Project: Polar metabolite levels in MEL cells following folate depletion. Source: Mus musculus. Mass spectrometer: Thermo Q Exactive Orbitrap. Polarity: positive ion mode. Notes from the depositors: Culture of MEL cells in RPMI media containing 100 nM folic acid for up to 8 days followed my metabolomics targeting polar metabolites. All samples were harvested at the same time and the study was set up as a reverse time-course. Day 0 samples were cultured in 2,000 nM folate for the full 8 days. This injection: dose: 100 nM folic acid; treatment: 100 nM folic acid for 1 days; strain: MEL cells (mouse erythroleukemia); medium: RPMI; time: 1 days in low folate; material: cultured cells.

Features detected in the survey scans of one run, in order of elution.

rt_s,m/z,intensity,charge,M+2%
460,251.981,6.7e4,-,-
460,234.097,6.6e4,-,-
460,254.175,6.4e4,-,-
460,261.055,6.0e4,-,-
460,302.232,5.6e4,-,-
462,336.310,5.3e4,-,-
463,147.044,4.1e5,-,-
463,422.159,3.4e5,1,-
463,130.068,2.6e5,-,-
463,226.180,2.1e5,-,-
463,127.076,2.0e5,-,-
463,404.148,1.9e5,1,-
463,156.075,1.6e5,-,-
463,114.111,1.4e5,-,-
463,229.199,1.4e5,-,-
463,144.096,1.1e5,-,-
463,194.113,1.0e5,-,-
463,189.087,9.9e4,-,-
463,260.197,9.1e4,-,-
463,198.112,8.9e4,-,-
463,182.088,8.9e4,-,-
463,211.200,8.5e4,-,-
463,236.998,8.1e4,-,-
463,352.321,8.0e4,-,-
463,153.051,7.6e4,-,-
463,311.148,7.3e4,-,-
463,112.095,7.3e4,-,-
463,131.162,6.6e4,-,-
463,257.151,6.3e4,-,-
463,184.133,6.2e4,-,-
463,257.124,5.6e4,-,-
465,267.155,4.3e5,-,-
465,229.154,3.0e5,-,-
465,245.233,1.4e5,-,-
465,428.275,1.2e5,-,-
465,460.269,1.2e5,1,-
465,150.112,1.2e5,-,-
465,155.107,1.1e5,-,-
465,193.002,1.0e5,-,-
465,205.090,1.0e5,-,-
465,444.308,1.0e5,-,-
465,308.134,9.8e4,-,-
465,230.140,9.1e4,-,-
465,237.196,8.4e4,-,-
465,160.153,7.8e4,-,-
465,288.203,7.6e4,-,-
465,435.208,7.5e4,-,-
465,170.118,7.5e4,-,-
465,162.998,7.0e4,-,-
465,348.140,6.9e4,-,-
465,437.345,6.8e4,-,-
465,434.334,6.1e4,-,-
465,211.169,5.7e4,-,-
467,364.117,3.3e5,1,10
467,199.180,2.0e5,-,-
467,146.081,1.4e5,-,-
467,241.059,1.1e5,-,-
467,289.248,1.0e5,-,-
467,188.092,9.9e4,-,-
467,255.008,8.3e4,-,-
467,331.161,7.7e4,-,-
467,103.956,6.8e4,-,-
467,148.025,6.8e4,-,-
467,125.107,6.3e4,-,-
467,160.097,5.6e4,-,-
467,136.022,5.4e4,-,-
470,186.076,2.8e5,-,-
470,576.410,7.2e4,-,-
470,129.102,5.5e4,-,-
470,145.985,5.2e4,-,-
472,431.384,2.3e5,-,-
472,138.055,1.1e5,-,-
472,217.154,1.0e5,-,-
472,277.199,9.5e4,-,-
472,149.013,8.2e4,-,-
472,247.166,8.0e4,-,-
472,178.986,7.7e4,-,-
472,269.211,7.0e4,-,-
472,371.128,6.5e4,-,-
472,86.060,6.3e4,-,-
472,152.057,6.3e4,-,-
472,172.097,5.9e4,-,-
474,172.133,3.1e5,-,-
474,235.129,2.0e5,-,-
474,436.342,2.0e5,-,-
474,116.067,1.1e5,-,-
474,330.263,9.7e4,-,-
474,143.040,7.3e4,-,-
474,787.603,6.1e4,-,-
477,405.570,2.2e5,2,-
477,404.130,1.7e5,-,-
477,417.209,1.7e5,1,-
477,324.216,1.3e5,-,-
477,168.138,1.2e5,-,-
477,148.097,1.2e5,-,-
477,369.213,1.2e5,-,-
477,128.953,9.6e4,-,-
477,256.175,8.9e4,-,-
477,709.515,8.0e4,-,-
477,261.144,8.0e4,-,-
477,416.554,7.4e4,1,-
477,417.056,6.6e4,-,-
477,146.117,6.5e4,-,-
477,332.279,6.1e4,-,-
477,146.027,5.7e4,-,-
477,216.098,5.4e4,-,-
477,90.014,5.3e4,-,-
479,224.059,2.4e5,-,-
479,832.111,1.1e5,-,-
479,186.196,9.4e4,-,-
479,212.164,8.0e4,-,-
479,359.204,7.4e4,-,-
479,680.479,6.6e4,-,-
479,403.182,5.9e4,-,-
479,257.026,5.9e4,-,-
479,457.191,5.4e4,-,-
483,366.133,6.3e5,1,2
483,371.113,1.1e5,-,-
483,240.142,6.9e4,-,-
483,253.129,6.0e4,-,-
483,156.987,5.3e4,-,-
486,385.128,7.2e5,1,2
486,213.123,6.3e5,1,-
486,214.032,4.8e5,-,-
486,89.035,2.3e5,-,-
486,401.114,2.0e5,1,-
486,147.022,1.8e5,-,-
486,362.086,1.5e5,-,-
486,90.091,1.2e5,-,-
486,129.139,1.0e5,-,-
486,274.187,9.5e4,-,-
486,167.061,8.6e4,-,-
486,192.080,8.2e4,-,-
486,177.087,7.7e4,-,-
486,199.623,7.7e4,-,-
486,284.135,6.8e4,-,-
486,291.640,6.8e4,-,-
486,236.014,6.6e4,-,-
486,224.128,5.3e4,-,-
487,264.107,6.5e4,-,-
487,316.114,6.0e4,-,-
488,230.006,1.5e5,-,-
490,170.129,7.4e5,1,-
490,198.089,5.5e5,-,-
490,190.064,1.8e5,-,-
490,217.191,9.5e4,-,-
493,123.040,3.2e5,-,-
493,236.150,1.6e5,-,-
493,218.113,1.6e5,-,-
493,249.108,1.4e5,-,-
493,950.709,1.3e5,-,-
493,155.045,5.5e4,-,-
495,244.129,6.4e5,1,-
495,318.129,2.1e5,1,-
495,950.932,1.4e5,-,-
495,355.233,6.7e4,-,-
495,195.088,6.5e4,-,-
495,164.067,6.3e4,-,-
497,194.118,4.2e5,-,-
497,172.067,3.8e5,-,-
497,306.144,1.2e5,-,-
497,243.108,7.4e4,-,-
497,188.035,7.2e4,-,-
497,274.257,6.5e4,-,-
497,332.125,5.6e4,-,-
497,306.106,5.6e4,-,-
500,950.822,1.3e5,-,-
500,218.988,5.9e4,-,-
501,410.103,8.5e4,-,-
502,288.119,4.8e5,1,-
502,273.253,3.2e5,-,-
502,380.112,2.9e5,1,-
502,158.154,2.5e5,-,-
502,139.018,1.3e5,-,-
502,951.043,1.0e5,-,-
502,178.123,7.9e4,-,-
502,224.113,5.9e4,-,-
502,142.086,5.7e4,-,-
502,231.145,5.4e4,-,-
503,279.046,5.3e4,-,-
504,279.118,3.3e5,-,-
504,200.164,1.8e5,-,-
504,402.094,1.6e5,1,-
504,245.042,1.2e5,-,-
504,168.077,8.5e4,-,-
504,464.373,7.2e4,-,-
504,125.038,6.9e4,-,-
505,406.132,1.0e5,-,-
507,203.103,4.3e5,-,-
507,285.013,2.4e5,-,-
507,230.027,2.0e5,-,-
507,666.132,1.8e5,-,-
507,425.170,1.2e5,-,-
507,250.051,1.2e5,-,-
507,273.054,1.1e5,-,-
507,247.044,1.1e5,-,-
507,221.113,9.8e4,-,-
507,347.016,7.7e4,-,-
508,291.021,2.4e5,1,-
508,372.238,1.2e5,-,-
